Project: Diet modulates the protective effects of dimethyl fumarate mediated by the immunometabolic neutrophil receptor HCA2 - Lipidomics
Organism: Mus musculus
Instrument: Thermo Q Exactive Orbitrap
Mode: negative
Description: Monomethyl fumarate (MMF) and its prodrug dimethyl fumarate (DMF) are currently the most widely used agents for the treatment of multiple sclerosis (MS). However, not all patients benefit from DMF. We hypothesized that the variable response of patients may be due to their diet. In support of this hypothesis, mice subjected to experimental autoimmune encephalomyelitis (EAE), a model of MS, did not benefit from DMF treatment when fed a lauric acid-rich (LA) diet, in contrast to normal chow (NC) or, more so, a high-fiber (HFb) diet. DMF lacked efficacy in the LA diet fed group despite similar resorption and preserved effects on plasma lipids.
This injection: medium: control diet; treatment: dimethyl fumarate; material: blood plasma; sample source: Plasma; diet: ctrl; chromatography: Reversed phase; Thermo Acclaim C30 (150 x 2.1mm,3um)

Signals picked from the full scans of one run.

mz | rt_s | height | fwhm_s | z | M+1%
985.802 | 1105 | 4.8e4 | 17 | - | -
1151.821 | 1107 | 8.8e4 | 14 | 1 | 75
988.780 | 1109 | 6.8e5 | 10 | 1 | 62
662.650 | 1109 | 5.0e5 | 10 | 1 | 46
698.627 | 1109 | 3.2e5 | 10 | 1 | 49
725.646 | 1109 | 2.9e5 | 10 | 1 | 48
1056.767 | 1109 | 1.5e5 | 10 | 1 | 64
1192.741 | 1109 | 8.8e4 | 10 | 1 | 55
1011.820 | 1109 | 8.3e4 | 18 | 1 | 59
1124.754 | 1109 | 7.9e4 | 10 | 1 | 63
938.761 | 1109 | 7.2e4 | 10 | 1 | 65
986.800 | 1109 | 6.6e4 | 94 | - | -
1260.728 | 1109 | 5.0e4 | 10 | 1 | 66
1328.715 | 1109 | 4.2e4 | 10 | 1 | 89
1396.703 | 1109 | 3.6e4 | 17 | 1 | 75
1014.794 | 1111 | 2.5e5 | 16 | 1 | 65
1082.779 | 1111 | 5.0e4 | 20 | 1 | 72
844.746 | 1113 | 7.2e4 | 9 | 1 | 62
1010.717 | 1113 | 5.0e4 | 12 | 1 | 52
870.761 | 1113 | 4.6e4 | 14 | - | -
743.604 | 1119 | 8.6e4 | 10 | 1 | 59
679.572 | 1119 | 5.4e4 | 8 | - | -
964.780 | 1121 | 1.1e5 | 21 | 1 | 67
991.797 | 1121 | 7.3e4 | 28 | 1 | 37
846.760 | 1124 | 4.8e4 | 15 | - | -
873.687 | 1128 | 6.3e4 | 10 | 1 | 68
505.502 | 1130 | 1.7e5 | 10 | 1 | 36
680.660 | 1130 | 1.3e5 | 10 | 1 | 44
710.671 | 1130 | 8.0e4 | 10 | 1 | 48
573.490 | 1130 | 4.6e4 | 10 | - | -
877.842 | 1130 | 3.7e4 | 112 | - | -
1036.732 | 1133 | 5.1e4 | 10 | 1 | 57
738.703 | 1136 | 4.4e4 | 11 | - | -
722.672 | 1139 | 1.5e5 | 13 | 1 | 52
676.666 | 1139 | 7.5e4 | 13 | 1 | 40
739.663 | 1139 | 4.3e4 | 11 | - | -
712.643 | 1139 | 4.2e4 | 11 | - | -
1008.808 | 1139 | 4.1e4 | 18 | 1 | 60
649.371 | 1141 | 3.8e4 | 52 | - | -
1040.810 | 1144 | 1.7e5 | 13 | 1 | 64
